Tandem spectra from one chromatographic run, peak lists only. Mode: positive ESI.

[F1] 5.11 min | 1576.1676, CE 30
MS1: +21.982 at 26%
1) mass_to_charge=86.0964; intensity=11.1
2) mass_to_charge=124.9999; intensity=6.2
3) mass_to_charge=184.0733; intensity=100.0
4) mass_to_charge=185.0769; intensity=5.8
5) mass_to_charge=784.5847; intensity=6.7
6) mass_to_charge=785.5881; intensity=6.7
7) mass_to_charge=792.5887; intensity=5.7
8) mass_to_charge=793.5965; intensity=5.1

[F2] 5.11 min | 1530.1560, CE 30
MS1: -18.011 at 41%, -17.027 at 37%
1) mass_to_charge=86.0964; intensity=11.3
2) mass_to_charge=124.9997; intensity=5.5
3) mass_to_charge=184.0734; intensity=100.0
4) mass_to_charge=575.5046; intensity=10.0
5) mass_to_charge=746.5654; intensity=5.8
6) mass_to_charge=784.5856; intensity=6.4

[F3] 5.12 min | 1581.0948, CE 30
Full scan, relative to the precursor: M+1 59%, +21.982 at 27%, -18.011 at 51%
1) mass_to_charge=86.0965; intensity=13.6
2) mass_to_charge=146.9810; intensity=7.7
3) mass_to_charge=184.0733; intensity=100.0
4) mass_to_charge=185.0762; intensity=11.5
5) mass_to_charge=304.2257; intensity=6.3
6) mass_to_charge=339.2899; intensity=12.1
7) mass_to_charge=625.5170; intensity=36.5
8) mass_to_charge=626.5239; intensity=30.7
9) mass_to_charge=784.5825; intensity=4.2
10) mass_to_charge=806.5627; intensity=5.3
11) mass_to_charge=807.5622; intensity=4.9

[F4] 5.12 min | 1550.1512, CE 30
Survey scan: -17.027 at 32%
1) mass_to_charge=86.0965; intensity=9.3
2) mass_to_charge=124.9998; intensity=4.8
3) mass_to_charge=184.0734; intensity=100.0
4) mass_to_charge=766.5749; intensity=9.1
5) mass_to_charge=784.5847; intensity=12.1
6) mass_to_charge=1550.1492; intensity=4.8

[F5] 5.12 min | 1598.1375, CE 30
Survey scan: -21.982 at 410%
1) mass_to_charge=86.0967; intensity=12.5
2) mass_to_charge=125.0000; intensity=7.6
3) mass_to_charge=146.9819; intensity=7.9
4) mass_to_charge=184.0734; intensity=100.0
5) mass_to_charge=304.2089; intensity=9.6
6) mass_to_charge=623.5004; intensity=7.3
7) mass_to_charge=747.4896; intensity=5.7
8) mass_to_charge=784.5809; intensity=18.8
9) mass_to_charge=806.5637; intensity=10.2

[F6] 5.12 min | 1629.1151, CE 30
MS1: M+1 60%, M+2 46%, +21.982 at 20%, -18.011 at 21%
1) mass_to_charge=81.0699; intensity=8.4
2) mass_to_charge=86.0966; intensity=6.0
3) mass_to_charge=93.0700; intensity=8.2
4) mass_to_charge=95.0855; intensity=9.6
5) mass_to_charge=107.0853; intensity=4.9
6) mass_to_charge=146.9812; intensity=15.6
7) mass_to_charge=184.0729; intensity=26.8
8) mass_to_charge=297.7370; intensity=4.7
9) mass_to_charge=304.2056; intensity=24.3
10) mass_to_charge=384.3633; intensity=4.9
11) mass_to_charge=629.5494; intensity=100.0
12) mass_to_charge=630.5548; intensity=76.4
13) mass_to_charge=814.5656; intensity=8.1
14) mass_to_charge=815.5652; intensity=5.6

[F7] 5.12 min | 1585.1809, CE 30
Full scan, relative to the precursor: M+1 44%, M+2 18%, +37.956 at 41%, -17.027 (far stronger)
1) mass_to_charge=86.0965; intensity=10.2
2) mass_to_charge=124.9998; intensity=4.7
3) mass_to_charge=184.0733; intensity=100.0
4) mass_to_charge=185.0767; intensity=5.2
5) mass_to_charge=792.5889; intensity=12.1
6) mass_to_charge=793.5944; intensity=12.6

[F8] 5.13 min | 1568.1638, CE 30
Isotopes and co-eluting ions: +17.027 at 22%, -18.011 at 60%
1) mass_to_charge=86.0965; intensity=10.2
2) mass_to_charge=124.9999; intensity=4.6
3) mass_to_charge=184.0734; intensity=100.0
4) mass_to_charge=784.5851; intensity=18.3
5) mass_to_charge=1568.1600; intensity=5.2

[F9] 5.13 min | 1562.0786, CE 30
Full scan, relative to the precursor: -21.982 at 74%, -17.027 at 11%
1) mass_to_charge=76.2276; intensity=11.6
2) mass_to_charge=76.9368; intensity=11.2
3) mass_to_charge=124.0277; intensity=11.9
4) mass_to_charge=139.1308; intensity=12.1
5) mass_to_charge=143.2122; intensity=11.2
6) mass_to_charge=172.8401; intensity=11.1
7) mass_to_charge=184.0739; intensity=100.0
8) mass_to_charge=304.2299; intensity=23.1
9) mass_to_charge=364.2621; intensity=21.8
10) mass_to_charge=385.2731; intensity=72.3
11) mass_to_charge=386.2752; intensity=22.4
12) mass_to_charge=440.0370; intensity=12.2
13) mass_to_charge=887.5762; intensity=12.5
14) mass_to_charge=1305.0720; intensity=12.8

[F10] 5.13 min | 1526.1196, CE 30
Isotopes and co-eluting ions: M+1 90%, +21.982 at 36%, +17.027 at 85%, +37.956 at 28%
1) mass_to_charge=86.0964; intensity=8.0
2) mass_to_charge=184.0734; intensity=100.0
3) mass_to_charge=784.5835; intensity=16.2

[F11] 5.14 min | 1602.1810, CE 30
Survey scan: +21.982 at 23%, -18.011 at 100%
1) mass_to_charge=86.0965; intensity=12.2
2) mass_to_charge=125.0000; intensity=6.4
3) mass_to_charge=184.0734; intensity=100.0
4) mass_to_charge=792.5894; intensity=5.8
5) mass_to_charge=810.6004; intensity=7.2

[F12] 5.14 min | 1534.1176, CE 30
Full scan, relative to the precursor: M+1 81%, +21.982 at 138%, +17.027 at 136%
1) mass_to_charge=86.0966; intensity=9.9
2) mass_to_charge=125.0000; intensity=4.5
3) mass_to_charge=184.0734; intensity=100.0
4) mass_to_charge=304.2192; intensity=5.8
5) mass_to_charge=792.5932; intensity=11.6

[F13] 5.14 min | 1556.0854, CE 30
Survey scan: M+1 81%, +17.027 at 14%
1) mass_to_charge=81.0700; intensity=13.3
2) mass_to_charge=83.0856; intensity=6.0
3) mass_to_charge=86.0962; intensity=10.5
4) mass_to_charge=95.0855; intensity=12.8
5) mass_to_charge=109.1014; intensity=6.3
6) mass_to_charge=121.1011; intensity=5.8
7) mass_to_charge=135.1169; intensity=5.1
8) mass_to_charge=184.0734; intensity=64.8
9) mass_to_charge=304.2249; intensity=8.0
10) mass_to_charge=601.5190; intensity=100.0
11) mass_to_charge=629.5533; intensity=6.1
12) mass_to_charge=755.4987; intensity=6.2
13) mass_to_charge=814.5676; intensity=6.7

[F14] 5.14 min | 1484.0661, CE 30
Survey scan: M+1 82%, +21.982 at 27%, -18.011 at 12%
1) mass_to_charge=95.0854; intensity=9.8
2) mass_to_charge=184.0740; intensity=26.7
3) mass_to_charge=304.2104; intensity=15.2
4) mass_to_charge=601.5181; intensity=100.0
5) mass_to_charge=710.5017; intensity=4.0

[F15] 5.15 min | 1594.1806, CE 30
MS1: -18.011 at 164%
1) mass_to_charge=86.0965; intensity=12.4
2) mass_to_charge=125.0000; intensity=5.8
3) mass_to_charge=184.0734; intensity=100.0
4) mass_to_charge=185.0769; intensity=6.3
5) mass_to_charge=784.5825; intensity=5.2
6) mass_to_charge=785.5877; intensity=6.5
7) mass_to_charge=810.5992; intensity=5.2
8) mass_to_charge=811.6050; intensity=6.5

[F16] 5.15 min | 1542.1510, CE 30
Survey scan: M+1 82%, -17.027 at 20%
1) mass_to_charge=86.0965; intensity=9.3
2) mass_to_charge=124.9998; intensity=4.2
3) mass_to_charge=184.0734; intensity=100.0
4) mass_to_charge=304.1894; intensity=4.3
5) mass_to_charge=758.5645; intensity=7.6
6) mass_to_charge=784.5825; intensity=8.3
7) mass_to_charge=1542.1377; intensity=6.3

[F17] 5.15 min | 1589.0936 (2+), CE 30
1) mass_to_charge=146.9817; intensity=9.7
2) mass_to_charge=184.0732; intensity=100.0
3) mass_to_charge=185.0734; intensity=6.4
4) mass_to_charge=304.2076; intensity=31.8
5) mass_to_charge=385.2718; intensity=40.2
6) mass_to_charge=386.2806; intensity=10.5
7) mass_to_charge=390.2772; intensity=26.8
8) mass_to_charge=710.5183; intensity=9.7
9) mass_to_charge=765.1134; intensity=6.8
10) mass_to_charge=814.5774; intensity=10.6
11) mass_to_charge=815.5666; intensity=11.5
12) mass_to_charge=1078.3624; intensity=7.3
13) mass_to_charge=1229.7169; intensity=6.7
14) mass_to_charge=2081.2922; intensity=6.7

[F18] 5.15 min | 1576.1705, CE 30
1) mass_to_charge=86.0965; intensity=9.1
2) mass_to_charge=124.9999; intensity=4.9
3) mass_to_charge=184.0734; intensity=100.0
4) mass_to_charge=784.5846; intensity=11.9
5) mass_to_charge=792.5909; intensity=10.8
6) mass_to_charge=1576.1769; intensity=5.6

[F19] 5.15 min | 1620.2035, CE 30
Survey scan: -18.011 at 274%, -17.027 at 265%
1) mass_to_charge=86.0965; intensity=11.6
2) mass_to_charge=124.9999; intensity=7.3
3) mass_to_charge=184.0734; intensity=100.0
4) mass_to_charge=810.6003; intensity=15.3

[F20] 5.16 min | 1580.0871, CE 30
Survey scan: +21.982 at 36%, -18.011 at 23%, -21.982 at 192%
1) mass_to_charge=86.0965; intensity=14.8
2) mass_to_charge=125.0000; intensity=6.3
3) mass_to_charge=146.9814; intensity=4.4
4) mass_to_charge=184.0735; intensity=100.0
5) mass_to_charge=185.0775; intensity=10.6
6) mass_to_charge=601.5187; intensity=9.5
7) mass_to_charge=625.5175; intensity=6.2
8) mass_to_charge=768.5851; intensity=4.0
9) mass_to_charge=769.5957; intensity=6.9
10) mass_to_charge=806.5618; intensity=5.6

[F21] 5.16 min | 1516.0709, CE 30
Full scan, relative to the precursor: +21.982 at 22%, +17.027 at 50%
1) mass_to_charge=81.0698; intensity=7.3
2) mass_to_charge=86.0963; intensity=5.7
3) mass_to_charge=95.0857; intensity=6.6
4) mass_to_charge=184.0733; intensity=100.0
5) mass_to_charge=191.5488; intensity=4.8
6) mass_to_charge=250.6967; intensity=4.1
7) mass_to_charge=304.2091; intensity=19.1
8) mass_to_charge=385.2748; intensity=28.9
9) mass_to_charge=390.2759; intensity=13.5
10) mass_to_charge=601.5184; intensity=51.5

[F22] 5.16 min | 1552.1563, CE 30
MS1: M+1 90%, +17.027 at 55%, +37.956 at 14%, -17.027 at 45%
1) mass_to_charge=86.0965; intensity=11.4
2) mass_to_charge=124.9999; intensity=5.6
3) mass_to_charge=184.0733; intensity=100.0
4) mass_to_charge=768.5889; intensity=5.2
5) mass_to_charge=810.6035; intensity=4.3

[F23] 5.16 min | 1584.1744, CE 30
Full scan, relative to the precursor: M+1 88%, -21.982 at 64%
1) mass_to_charge=86.0964; intensity=11.6
2) mass_to_charge=124.9997; intensity=4.6
3) mass_to_charge=184.0734; intensity=100.0
4) mass_to_charge=185.0765; intensity=5.4
5) mass_to_charge=792.5888; intensity=10.4
6) mass_to_charge=793.5934; intensity=10.7

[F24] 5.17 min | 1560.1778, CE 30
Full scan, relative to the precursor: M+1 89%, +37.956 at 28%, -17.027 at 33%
1) mass_to_charge=86.0965; intensity=11.1
2) mass_to_charge=124.9999; intensity=7.3
3) mass_to_charge=184.0734; intensity=100.0
4) mass_to_charge=768.5888; intensity=11.0
5) mass_to_charge=792.5862; intensity=6.2

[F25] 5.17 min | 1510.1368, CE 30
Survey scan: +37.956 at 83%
1) mass_to_charge=86.0963; intensity=8.3
2) mass_to_charge=124.9998; intensity=5.6
3) mass_to_charge=184.0734; intensity=100.0
4) mass_to_charge=185.0771; intensity=5.9
5) mass_to_charge=768.5902; intensity=8.3
6) mass_to_charge=769.5912; intensity=6.8

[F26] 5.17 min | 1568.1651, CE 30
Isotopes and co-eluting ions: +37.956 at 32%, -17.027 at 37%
1) mass_to_charge=86.0965; intensity=10.9
2) mass_to_charge=125.0000; intensity=6.0
3) mass_to_charge=184.0734; intensity=100.0
4) mass_to_charge=304.2257; intensity=4.1
5) mass_to_charge=784.5823; intensity=15.2
6) mass_to_charge=1568.1748; intensity=7.0

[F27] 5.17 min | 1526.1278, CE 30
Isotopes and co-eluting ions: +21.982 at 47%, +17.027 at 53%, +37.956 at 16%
1) mass_to_charge=86.0965; intensity=9.0
2) mass_to_charge=184.0735; intensity=100.0
3) mass_to_charge=742.5742; intensity=7.7
4) mass_to_charge=784.5866; intensity=13.2

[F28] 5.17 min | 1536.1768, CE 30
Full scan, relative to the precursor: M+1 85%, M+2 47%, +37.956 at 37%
1) mass_to_charge=86.0964; intensity=9.1
2) mass_to_charge=125.0000; intensity=4.9
3) mass_to_charge=184.0734; intensity=100.0
4) mass_to_charge=768.5897; intensity=18.4
5) mass_to_charge=1536.1720; intensity=4.7

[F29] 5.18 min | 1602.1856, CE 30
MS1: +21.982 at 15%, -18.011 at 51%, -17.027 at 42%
1) mass_to_charge=86.0965; intensity=13.3
2) mass_to_charge=124.9999; intensity=6.6
3) mass_to_charge=184.0734; intensity=100.0
4) mass_to_charge=792.5894; intensity=8.3
5) mass_to_charge=810.6053; intensity=7.5
6) mass_to_charge=1602.1804; intensity=4.1

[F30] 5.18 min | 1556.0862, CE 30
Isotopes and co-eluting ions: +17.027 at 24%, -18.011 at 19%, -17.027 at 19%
1) mass_to_charge=86.0965; intensity=15.9
2) mass_to_charge=146.9820; intensity=10.7
3) mass_to_charge=184.0733; intensity=100.0
4) mass_to_charge=185.0765; intensity=8.9
5) mass_to_charge=304.2267; intensity=6.9
6) mass_to_charge=601.5178; intensity=48.0
7) mass_to_charge=755.4999; intensity=7.2
8) mass_to_charge=790.5706; intensity=7.1
9) mass_to_charge=814.5643; intensity=8.4

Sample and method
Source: Homo sapiens
Mass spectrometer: Thermo Q Exactive HF hybrid Orbitrap
Material: iPSC-derived cardiomyocytes
Treatment: fatty acid supplementation
Mass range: highmz
Method: reversed phase C18, positive mode
Genotype: HADHA mutant
Time: 6 days
Dataset: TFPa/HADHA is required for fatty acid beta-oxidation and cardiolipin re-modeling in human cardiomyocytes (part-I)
